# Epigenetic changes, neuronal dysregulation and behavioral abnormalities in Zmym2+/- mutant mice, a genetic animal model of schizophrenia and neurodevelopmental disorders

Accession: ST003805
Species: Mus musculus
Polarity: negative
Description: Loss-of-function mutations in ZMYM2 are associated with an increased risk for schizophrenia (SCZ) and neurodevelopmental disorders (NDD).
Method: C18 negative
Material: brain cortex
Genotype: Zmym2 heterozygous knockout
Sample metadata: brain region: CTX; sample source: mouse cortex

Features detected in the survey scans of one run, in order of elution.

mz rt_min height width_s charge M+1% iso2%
137.892 15.99 2.8e6 7 - - -
150.012 15.99 1.1e6 2 - - -
90.009 15.99 8.3e5 1 - - -
134.889 15.99 5.0e5 2 - - -
149.975 15.99 1.3e6 2 - - -
150.014 15.99 8.3e5 1 - - -
146.976 15.99 8.0e5 31 - - -
134.900 15.99 5.7e5 4 - - -
301.105 15.99 4.8e5 3 - - -
149.989 16.00 2.8e6 5 - - -
299.108 16.00 1.3e6 3 - - -
205.000 16.00 9.4e5 21 - - -
140.986 16.00 3.7e5 3 - - -
149.981 16.02 7.0e5 2 - - -
150.022 16.02 4.5e5 2 - - -
99.926 16.02 6.4e5 11 - - -
136.898 16.02 5.2e5 1 - - -
96.960 16.03 5.1e5 11 - - -
131.036 16.03 1.0e6 1 - - -
116.921 16.03 3.5e5 3 - - -
140.986 16.03 3.4e5 6 - - -
107.036 16.05 1.1e6 2 - - -
79.957 16.05 4.0e5 2 - - -
249.976 16.05 8.8e5 18 - - -
134.890 16.05 6.8e5 2 - - -
145.999 16.05 3.4e5 16 - - -
198.005 16.06 8.9e5 14 - - -
208.976 16.06 8.8e5 24 - - -
150.241 16.06 4.8e5 25 - - -
124.004 16.06 5.0e5 20 - - -
149.749 16.06 3.3e5 3 - - -
146.960 16.07 4.0e5 8 - - -
109.999 16.07 3.4e5 24 - - -
123.003 16.07 1.2e6 23 - - -
134.899 16.08 7.7e5 6 - - -
99.926 16.08 7.5e5 3 - - -
94.004 16.08 7.4e5 14 - - -
107.008 16.08 7.1e5 16 - - -
85.999 16.08 6.1e5 25 - - -
173.994 16.08 4.6e5 10 - - -
134.887 16.08 3.8e5 5 - - -
122.996 16.08 3.7e5 9 - - -
149.749 16.08 3.4e5 3 - - -
149.988 16.08 2.8e6 7 - - -
138.890 16.08 1.0e6 19 - - -
141.923 16.08 9.2e5 24 - - -
134.889 16.08 9.0e5 5 - - -
136.898 16.08 7.0e5 1 - - -
129.970 16.08 5.1e5 19 - - -
149.964 16.09 3.7e5 2 - - -
161.994 16.09 7.7e5 13 - - -
174.005 16.09 4.6e5 3 - - -
97.988 16.09 4.4e5 12 - - -
148.999 16.09 3.9e5 19 - - -
115.921 16.10 2.6e6 5 - - -
150.012 16.11 1.3e6 2 - - -
150.004 16.11 8.6e5 8 - - -
150.043 16.11 4.7e5 14 - - -
118.005 16.11 2.1e6 17 - - -
170.011 16.12 1.3e6 15 - - -
109.008 16.12 6.1e5 53 - - -
149.968 16.12 5.4e5 5 - - -
149.946 16.12 4.6e5 4 - - -
79.957 16.12 4.4e5 2 - - -
121.004 16.12 3.9e5 10 - - -
309.153 16.12 3.6e5 10 - - -
249.970 16.12 3.5e5 10 - - -
267.154 16.12 3.4e5 3 - - -
115.921 16.12 2.8e6 1 1 12 5
125.929 16.12 7.0e5 11 - - -
397.077 16.12 6.9e5 5 1 33 -
137.983 16.13 3.9e5 13 - - -
109.007 16.14 6.1e5 10 - - -
80.965 16.14 5.6e5 12 - - -
152.001 16.14 4.1e5 17 - - -
149.749 16.14 3.3e5 4 - - -
212.075 16.15 2.4e6 1 - - -
99.926 16.15 7.1e5 5 - - -
149.944 16.15 5.2e5 3 - - -
134.900 16.15 8.1e5 8 - - -
107.036 16.15 7.5e5 2 - - -
131.036 16.15 4.7e5 3 - - -
135.971 16.16 4.4e5 6 - - -
126.970 16.16 5.6e5 18 - - -
79.957 16.16 3.5e5 2 - - -
149.999 16.17 2.6e6 9 - - -
249.919 16.17 1.9e6 21 - - -
150.011 16.17 9.0e5 1 - - -
149.975 16.18 1.1e6 2 - - -
116.921 16.18 3.4e5 3 - - -
149.988 16.19 2.1e6 5 - - -
150.020 16.19 6.0e5 1 - - -
116.924 16.19 4.2e5 3 - - -
150.045 16.19 4.1e5 8 - - -
149.980 16.21 6.6e5 3 - - -
161.940 16.21 6.3e5 20 - - -
150.011 16.21 5.7e5 3 - - -
311.187 16.21 3.5e5 4 - - -
134.890 16.22 6.4e5 5 - - -
125.929 16.23 7.1e5 14 - - -
116.924 16.23 4.7e5 5 - - -
133.999 16.24 2.6e6 2 - - -
149.976 16.24 9.8e5 7 - - -
150.013 16.24 9.3e5 2 - - -
150.009 16.24 4.9e5 2 - - -
116.922 16.24 4.7e5 9 - - -
149.988 16.24 2.1e6 4 - - -
106.041 16.25 3.2e6 1 - - -
150.006 16.25 6.7e5 3 - - -
149.980 16.25 5.9e5 2 - - -
109.000 16.25 4.2e5 10 - - -
83.025 16.25 3.7e5 2 - - -
134.889 16.25 6.2e5 8 - - -
110.001 16.26 4.0e5 7 - - -
156.944 16.26 1.0e6 20 - - -
216.853 16.26 8.9e5 21 - - -
149.981 16.26 7.0e5 2 - - -
134.900 16.26 6.2e5 10 - - -
149.946 16.26 3.3e5 3 - - -
149.749 16.27 4.2e5 1 - - -
212.075 16.28 2.8e6 1 - - -
133.999 16.29 2.9e6 3 - - -
116.924 16.29 6.1e5 4 - - -
116.924 16.31 5.0e5 3 - - -
149.977 16.31 6.5e5 3 - - -
131.036 16.33 2.8e6 1 - - -
145.052 16.33 1.3e6 1 - - -
107.044 16.33 1.2e6 2 - - -
130.041 16.33 8.8e5 2 - - -
133.052 16.33 7.6e5 2 - - -
150.014 16.33 7.3e5 1 - - -
132.057 16.33 3.9e5 2 - - -
92.025 16.33 3.9e5 2 - - -
100.933 16.33 2.2e6 17 - - -
149.989 16.33 2.0e6 6 - - -
150.012 16.33 1.5e6 1 - - -
149.975 16.33 1.3e6 2 - - -
149.981 16.33 4.9e5 3 - - -
107.996 16.33 4.0e5 9 - - -
159.942 16.33 3.8e5 15 - - -
109.016 16.33 3.6e5 1 - - -
134.910 16.33 3.4e5 3 - - -
90.009 16.34 1.0e6 2 - - -
83.025 16.34 7.2e5 1 - - -
80.965 16.34 5.8e5 13 - - -
149.974 16.34 5.0e5 2 - - -
149.988 16.35 2.0e6 7 - - -
109.001 16.35 4.3e5 11 - - -
309.174 16.35 2.7e6 4 1 15 -
321.174 16.35 1.6e6 3 1 22 38
99.926 16.35 1.1e6 10 - - -
183.012 16.35 7.8e5 4 - - -
411.093 16.35 7.1e5 3 1 31 -
118.927 16.36 1.8e6 17 - - -
160.937 16.36 5.0e5 16 - - -
267.143 16.36 4.6e5 6 - - -
821.565 16.36 3.6e5 2 - - -
90.986 16.36 1.7e6 11 - - -
134.890 16.36 3.8e5 3 - - -
179.968 16.37 4.2e5 7 - - -
159.939 16.38 2.1e6 19 1 11 -
99.926 16.38 1.1e6 5 - - -
190.965 16.38 1.1e6 9 - - -
114.949 16.38 6.4e5 20 - - -
180.961 16.38 3.9e5 10 - - -
107.036 16.38 2.5e6 1 - - -
83.025 16.38 8.9e5 1 - - -
136.999 16.38 8.2e5 40 - - -
250.940 16.38 5.8e5 19 - - -
149.981 16.38 4.9e5 1 - - -
90.009 16.38 4.3e5 2 - - -
311.183 16.38 3.6e5 2 - - -
138.970 16.43 2.5e6 6 - - -
192.944 16.43 1.1e6 15 - - -
132.900 16.43 2.9e6 2 - - -
106.041 16.43 2.3e6 1 - - -
150.970 16.43 1.2e6 11 - - -
224.971 16.43 9.6e5 7 - - -
383.189 16.43 9.5e5 2 1 27 -
210.991 16.43 9.5e5 9 - - -
222.955 16.43 4.7e5 11 - - -
134.900 16.43 3.9e5 15 - - -
149.981 16.44 4.2e5 1 - - -
150.010 16.44 3.4e5 1 - - -
138.970 16.45 2.1e6 2 - - -
116.924 16.45 5.2e5 5 - - -
116.924 16.45 4.9e5 7 - - -
134.890 16.45 3.6e5 2 - - -
425.109 16.45 3.5e5 5 1 38 -
311.153 16.47 3.6e5 1 - - -
138.971 16.48 1.2e6 3 - - -
107.036 16.48 7.8e5 1 - - -
90.009 16.48 5.8e5 1 - - -
131.036 16.48 3.9e5 1 - - -
106.041 16.49 2.4e6 1 - - -
381.231 16.51 3.3e5 7 - - -
131.036 16.51 2.1e6 1 - - -
90.009 16.51 9.9e5 1 - - -
83.025 16.51 8.2e5 1 - - -
107.044 16.51 5.9e5 1 - - -
212.075 16.52 3.1e6 1 - - -
137.892 16.52 1.7e6 5 - - -
421.226 16.52 3.8e5 9 - - -
133.999 16.53 2.8e6 7 - - -
150.991 16.53 2.1e6 5 - - -
149.988 16.53 1.4e6 9 - - -
194.960 16.53 7.5e5 16 - - -
411.241 16.53 3.3e5 13 - - -
150.006 16.53 3.3e5 2 - - -
213.078 16.54 3.7e5 4 - - -
131.036 16.55 1.4e6 2 - - -
90.009 16.55 1.1e6 1 - - -
309.280 16.56 1.8e6 3 - - -
122.976 16.57 2.0e6 3 - - -
136.898 16.57 3.3e5 8 - - -
132.900 16.58 2.2e6 12 - - -
323.189 16.58 2.1e6 9 1 18 -
146.011 16.58 1.8e6 4 - - -
137.892 16.58 1.5e6 2 - - -
353.200 16.58 1.3e6 7 - - -
321.210 16.58 1.2e6 7 - - -
367.215 16.58 7.6e5 10 - - -
337.205 16.58 6.5e5 12 1 25 -
307.194 16.58 5.6e5 8 1 17 -
397.226 16.58 5.2e5 10 - - -
311.187 16.58 3.8e5 2 - - -
130.041 16.58 9.2e5 1 - - -
172.062 16.58 6.1e5 1 - - -
171.067 16.58 3.9e5 2 - - -
120.057 16.58 3.4e5 1 - - -
150.991 16.62 1.2e6 2 - - -
150.012 16.63 4.4e5 4 - - -
107.036 16.64 2.6e6 1 - - -
131.036 16.64 1.5e6 1 - - -
145.052 16.64 9.8e5 2 - - -
83.025 16.64 7.5e5 1 - - -
133.052 16.64 6.2e5 1 - - -
130.041 16.64 4.9e5 1 - - -
90.009 16.64 4.3e5 1 - - -
172.062 16.64 3.9e5 1 - - -
92.025 16.64 3.7e5 1 - - -
157.052 16.64 3.6e5 2 - - -
118.041 16.64 3.3e5 1 - - -
122.976 16.65 1.3e6 2 - - -
150.014 16.65 3.8e5 1 - - -
117.929 16.67 2.8e6 3 - - -
132.900 16.67 1.8e6 2 - - -
146.011 16.69 1.9e6 5 - - -
150.991 16.69 1.8e6 15 - - -
122.976 16.69 1.4e6 3 - - -
137.892 16.69 1.4e6 2 - - -
149.989 16.69 1.4e6 5 - - -
149.988 16.69 1.2e6 9 - - -
99.926 16.69 4.3e5 9 - - -
146.960 16.69 4.0e5 13 - - -
149.975 16.70 4.4e5 3 - - -
459.293 16.71 7.4e5 6 1 40 -
133.999 16.71 2.7e6 46 - - -
132.900 16.71 1.9e6 3 - - -
146.011 16.71 1.7e6 2 - - -
122.976 16.71 1.5e6 1 - - -
150.012 16.71 5.0e5 2 - - -
367.357 16.72 3.8e5 6 - - -
107.036 16.73 1.4e6 1 - - -
131.036 16.73 1.1e6 1 - - -
130.041 16.73 4.2e5 1 - - -
107.044 16.73 4.1e5 1 - - -
157.052 16.73 3.8e5 2 - - -
138.970 16.74 1.5e6 2 - - -
122.976 16.74 1.4e6 3 - - -
137.892 16.74 1.3e6 2 - - -
132.900 16.75 1.6e6 2 - - -
83.025 16.75 8.6e5 1 - - -
131.036 16.75 7.3e5 4 - - -
145.052 16.75 6.3e5 2 - - -
133.052 16.76 5.1e5 2 - - -
137.892 16.77 1.0e6 2 - - -
145.052 16.78 3.8e5 3 - - -
146.011 16.80 1.7e6 23 - - -
149.989 16.80 8.1e5 6 - - -
132.900 16.84 1.3e6 2 - - -
150.012 16.85 3.4e5 4 - - -
137.892 16.86 1.1e6 6 - - -
107.036 16.86 8.2e5 1 - - -
132.900 16.87 1.5e6 1 - - -
107.036 16.88 2.2e6 2 - - -
131.036 16.88 2.0e6 1 - - -
122.976 16.88 1.6e6 2 1 2 -
145.052 16.88 9.4e5 1 - - -
130.041 16.88 8.0e5 1 - - -
157.052 16.88 6.7e5 1 - - -
172.063 16.88 5.8e5 1 - - -
133.052 16.88 5.1e5 1 - - -
120.057 16.88 4.2e5 1 - - -
90.009 16.88 4.0e5 1 - - -
213.089 16.88 3.9e5 1 - - -
121.052 16.88 3.5e5 1 - - -
171.067 16.88 3.3e5 1 - - -
138.970 16.90 1.5e6 4 - - -
145.052 16.90 9.8e5 1 - - -
133.052 16.90 6.4e5 1 - - -
117.929 16.90 2.8e6 3 - - -
107.036 16.90 2.2e6 2 1 4 8
83.025 16.90 1.3e6 2 - - -
131.036 16.90 1.3e6 2 - - -
150.991 16.90 1.2e6 4 - - -
130.041 16.90 6.6e5 2 1 8 -
172.063 16.90 5.2e5 2 - - -
120.057 16.90 5.2e5 2 - - -
157.052 16.90 4.8e5 2 - - -
132.057 16.90 4.3e5 2 - - -
171.067 16.90 4.1e5 1 - - -
121.052 16.90 3.9e5 1 - - -
471.266 16.90 3.9e5 8 - - -
92.025 16.90 3.7e5 1 - - -
186.078 16.90 3.4e5 1 - - -
138.970 16.92 1.4e6 2 - - -
117.929 16.92 2.8e6 2 - - -
122.976 16.92 1.3e6 5 - - -
115.921 16.92 4.1e5 8 - - -
132.868 16.95 3.7e5 15 - - -
138.970 16.95 9.0e5 9 - - -
117.929 16.95 2.5e6 3 - - -
145.052 16.95 1.3e6 1 - - -
130.041 16.95 8.6e5 1 - - -
107.044 16.95 8.0e5 1 - - -
157.052 16.95 7.5e5 1 - - -
133.052 16.95 6.6e5 1 - - -
90.009 16.95 6.3e5 1 - - -
172.063 16.95 5.9e5 1 - - -
116.025 16.95 4.6e5 2 - - -
120.057 16.95 4.5e5 1 - - -
118.041 16.95 3.9e5 1 - - -
213.089 16.95 3.4e5 1 - - -
132.900 16.96 8.5e5 14 - - -
107.036 16.98 9.7e5 1 - - -
150.991 16.99 1.2e6 6 - - -
149.988 16.99 7.6e5 5 - - -
135.894 16.99 1.9e6 8 1 5 -
149.989 16.99 6.6e5 4 - - -
117.929 16.99 1.4e6 2 - - -
150.013 16.99 3.4e5 2 - - -
122.976 17.00 8.5e5 11 - - -
131.036 17.01 9.4e5 1 - - -
130.041 17.01 4.5e5 1 - - -
157.052 17.01 3.8e5 2 - - -
83.025 17.04 5.0e5 2 - - -
131.036 17.04 9.6e5 2 - - -
130.041 17.04 5.1e5 1 - - -
117.928 17.06 9.1e5 1 - - -
149.988 17.07 8.5e5 3 - - -
297.279 17.07 4.3e5 2 1 22 -
473.281 17.07 3.9e5 8 1 30 -
117.929 17.07 1.4e6 4 - - -
107.036 17.07 7.6e5 1 - - -
131.036 17.08 7.9e5 1 - - -
145.052 17.08 6.0e5 1 - - -
90.009 17.08 4.5e5 1 - - -
107.044 17.08 4.2e5 2 - - -
409.310 17.09 6.5e5 3 1 26 -
107.036 17.10 1.2e6 1 - - -
133.052 17.10 4.6e5 1 - - -
149.976 17.11 3.6e5 2 - - -
117.929 17.12 1.2e6 2 - - -
149.988 17.12 8.8e5 6 - - -
131.036 17.12 2.1e6 1 - - -
107.036 17.12 2.1e6 1 - - -
145.052 17.12 1.5e6 1 - - -
130.041 17.12 7.3e5 1 - - -
172.063 17.12 6.3e5 1 - - -
133.052 17.12 6.0e5 1 - - -
157.052 17.12 5.9e5 1 - - -
120.057 17.12 4.9e5 1 - - -
118.041 17.12 4.6e5 1 - - -
132.057 17.12 4.4e5 1 - - -
116.025 17.12 4.1e5 1 - - -
213.089 17.12 3.9e5 2 - - -
171.067 17.12 3.8e5 1 - - -
186.078 17.12 3.8e5 2 - - -
92.025 17.12 3.6e5 1 - - -
135.895 17.13 1.5e6 3 - - -
150.991 17.14 1.2e6 15 - - -
146.011 17.14 1.2e6 6 - - -
149.989 17.14 9.1e5 7 - - -
117.929 17.16 9.2e5 2 - - -
131.036 17.17 1.5e6 1 - - -
145.052 17.17 1.2e6 1 - - -
130.041 17.17 6.6e5 1 - - -
133.052 17.17 6.2e5 1 - - -
149.989 17.17 5.2e5 2 - - -
157.052 17.17 5.1e5 1 - - -
172.063 17.17 4.9e5 1 - - -
120.057 17.17 3.9e5 1 - - -
118.041 17.17 3.6e5 1 - - -
135.894 17.18 9.9e5 1 - - -
117.929 17.20 7.9e5 2 - - -
107.036 17.21 2.1e6 1 - - -
145.052 17.21 1.0e6 1 - - -
130.041 17.21 5.2e5 2 - - -
133.052 17.21 4.8e5 2 - - -
